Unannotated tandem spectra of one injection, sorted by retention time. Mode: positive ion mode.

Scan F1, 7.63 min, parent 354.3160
95.0191 8
117.0735 6
123.0419 6
131.0872 8
167.1082 7
201.1597 5
203.1509 6
211.0418 7
303.2688 8
313.2885 9
329.2744 6
331.3029 100
332.3064 22
337.2718 7
349.3098 9
352.1896 5
352.2110 6
354.3169 69

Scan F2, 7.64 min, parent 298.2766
109.0996 6
131.1055 4
141.0874 6
141.1593 5
173.1504 4
222.2307 4
238.0878 5
238.2175 4
239.2379 55
240.2424 8
257.2466 100
258.2529 25
259.2549 7
269.7697 5
275.2596 14
276.2771 7
281.2150 6
296.2219 5

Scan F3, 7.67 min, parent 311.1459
123.0437 13
155.1611 11
208.2078 12
233.2283 13
249.1037 14
249.1472 20
252.2604 10
253.0999 9
253.1388 13
270.2774 100
271.1048 12
271.2852 32
309.1227 3
309.1666 29
309.2475 5
311.1482 16

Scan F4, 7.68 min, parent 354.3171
81.0694 5
101.0507 6
119.0281 7
124.1233 6
139.0154 6
149.0932 7
197.2273 6
229.1942 5
231.1425 6
234.1523 7
251.2724 5
294.2644 6
313.2975 5
319.2321 6
331.3005 100
332.3034 8
333.3137 11
354.3181 34

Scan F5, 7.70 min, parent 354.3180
93.0379 5
102.0448 4
139.1474 5
147.0838 5
161.0985 4
213.0880 4
230.1289 4
254.2927 4
266.9967 5
268.2523 5
295.2817 8
313.2903 21
315.2931 4
331.3009 100
332.3070 39
349.3081 9
350.3135 7
354.3174 90

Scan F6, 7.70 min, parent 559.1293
223.0720 7
230.0987 7
283.2555 4
288.0052 3
313.1580 3
333.1926 4
356.0701 4
357.0704 5
358.0750 5
371.0987 6
373.0977 12
374.0965 5
447.0789 4
517.4902 6
538.5145 5
540.3494 4
557.3550 3
559.1285 100

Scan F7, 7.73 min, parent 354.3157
99.0616 6
119.0873 5
168.1258 5
214.0790 4
237.0530 6
245.2177 6
253.1465 4
267.1313 5
294.1402 4
295.2878 5
313.2886 17
314.2937 13
330.8737 4
331.3004 100
332.3184 15
349.3134 7
350.3099 4
354.3199 64

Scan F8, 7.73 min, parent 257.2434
141.9851 12
220.2107 13
237.2166 10
257.2461 100

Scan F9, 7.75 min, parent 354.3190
77.0021 9
95.0145 16
107.0573 8
127.0924 11
223.0927 8
224.0975 8
230.1430 11
251.2735 14
254.2722 7
301.2437 8
313.2908 26
314.2985 7
331.3012 100
332.3020 25
333.2893 7
333.3125 8
349.3094 13
354.3156 80

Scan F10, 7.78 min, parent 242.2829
99.0804 10
105.0665 6
143.1024 7
169.0818 8
225.0673 7
242.2861 100

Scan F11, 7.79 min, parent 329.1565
80.9424 24
121.0989 5
163.0038 27
195.1697 30
203.0277 23
207.1244 19
255.1257 13
257.1956 6
264.9907 21
270.0404 10
285.0939 28
329.1578 100

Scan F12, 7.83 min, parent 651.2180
195.1321 9
225.1076 8
291.1190 12
291.1871 8
292.0644 16
293.0901 13
323.2615 9
335.2163 12
337.1038 100
339.1136 10
349.1818 7
353.2607 8
365.1912 8
369.1575 9
381.3123 18
407.2917 9
648.4332 8
649.3427 7

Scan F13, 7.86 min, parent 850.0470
175.1367 16
311.2640 17
311.2911 15
320.9106 15
341.3163 20
344.1393 15
361.9431 15
376.1854 18
415.2270 16
429.2746 15
490.9373 16
523.9469 17
563.9611 16
655.9576 25
675.9824 39
808.0038 100
809.0031 17
850.0429 87

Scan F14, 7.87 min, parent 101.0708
100.0605 22
101.0711 100
101.4867 4

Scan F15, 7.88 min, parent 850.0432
175.9861 20
206.0888 14
275.9322 16
293.9135 18
319.9349 32
321.1711 15
328.9483 15
339.9406 14
357.9498 14
365.1264 14
371.9048 16
381.2984 19
449.0096 14
543.9582 12
563.9654 13
808.0045 100
809.0185 46
850.0344 63

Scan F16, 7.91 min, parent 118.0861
118.0856 100
118.1209 18
118.2300 4

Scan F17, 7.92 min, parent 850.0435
188.9562 19
231.9159 16
237.9468 17
248.9205 19
289.9352 13
309.1732 19
311.3110 14
391.9355 18
471.9607 19
481.0228 21
543.9653 16
563.9566 17
675.9821 29
691.9728 13
807.1080 15
808.0093 100
809.0182 34
850.0486 48

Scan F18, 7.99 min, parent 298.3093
109.0967 15
111.1193 17
177.0977 16
253.2596 16
256.2656 77
257.2621 17
268.0939 10
296.1577 7
298.3136 100

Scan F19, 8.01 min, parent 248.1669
107.0601 10
124.0863 100
140.8428 9
148.0788 13
205.1463 6
248.1659 19

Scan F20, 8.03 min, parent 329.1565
207.1238 18
271.0994 27
283.1517 19
291.1186 20
311.0618 26
327.1767 19
329.1549 100

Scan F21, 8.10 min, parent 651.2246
173.0813 8
175.1316 6
175.1476 7
223.0890 7
237.1140 8
263.1300 10
291.1546 6
308.1900 7
323.1432 12
337.1039 100
337.1600 10
338.1097 25
339.1059 9
349.2297 7
365.1511 6
377.2878 7
589.4793 7
634.6718 9

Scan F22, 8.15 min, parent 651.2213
237.0917 8
282.2848 10
293.1574 8
307.1535 6
311.2838 11
335.2656 11
337.1039 100
337.1737 8
338.1202 23
339.1117 16
341.1596 13
347.2590 7
398.3539 8
436.3365 11
444.2281 8
550.4965 7
633.6468 7
649.4119 9

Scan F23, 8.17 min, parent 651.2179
165.0720 14
183.1847 14
207.1335 14
221.1323 12
232.0799 16
258.1658 15
271.1111 17
285.2654 10
307.1797 10
329.1654 14
335.2153 12
337.1022 100
337.2307 14
338.1034 25
376.3781 10
485.4007 10
632.6465 16
649.4697 14

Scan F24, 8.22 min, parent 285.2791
139.0721 51
177.1590 59
187.1655 100
199.1541 57
237.2197 98
242.2151 56
243.2294 70
261.2493 76
278.9343 87

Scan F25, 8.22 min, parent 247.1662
124.0855 88
124.1117 4
148.0861 33
163.1062 12
247.1631 100

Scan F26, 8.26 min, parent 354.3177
95.0147 7
111.1127 7
113.0777 9
121.0664 5
123.0422 5
123.1166 6
125.0182 4
131.0875 4
165.0921 6
193.0828 6
295.1544 4
295.2755 5
303.2753 4
313.2953 13
331.3004 96
332.3045 22
349.3087 10
354.3175 100

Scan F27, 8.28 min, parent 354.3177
85.0461 3
97.0469 3
99.0610 5
107.0524 2
111.0629 3
123.0724 2
147.0855 5
211.0776 2
253.2980 3
295.2810 9
313.2956 17
331.3019 91
332.3035 14
333.3015 4
335.0964 3
350.3225 3
352.2281 3
354.3177 100

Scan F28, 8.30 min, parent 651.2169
87.0428 8
177.0161 7
197.2209 8
215.0232 7
223.0912 6
231.0592 6
261.1326 6
263.1513 6
291.2203 7
307.1483 7
337.1034 100
338.1013 11
339.1063 9
365.1327 14
383.1795 7
403.3138 7
635.4191 6
649.5471 10

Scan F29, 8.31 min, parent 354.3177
99.0651 5
107.0517 8
115.0755 6
127.0798 6
131.0845 5
147.0827 8
164.1097 5
197.2291 5
226.9492 6
235.2448 4
251.2724 6
293.2730 4
313.2898 38
331.3006 100
332.3036 27
333.3036 9
337.2980 6
354.3181 78

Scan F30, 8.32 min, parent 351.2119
96.0164 20
179.0716 3
181.0467 10
181.0867 11
263.2238 11
265.1013 9
291.2226 10
293.1431 7
312.3339 12
349.1211 9
349.1891 29
351.2101 100

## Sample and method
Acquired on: maXis
Sample: run type: blank
Project: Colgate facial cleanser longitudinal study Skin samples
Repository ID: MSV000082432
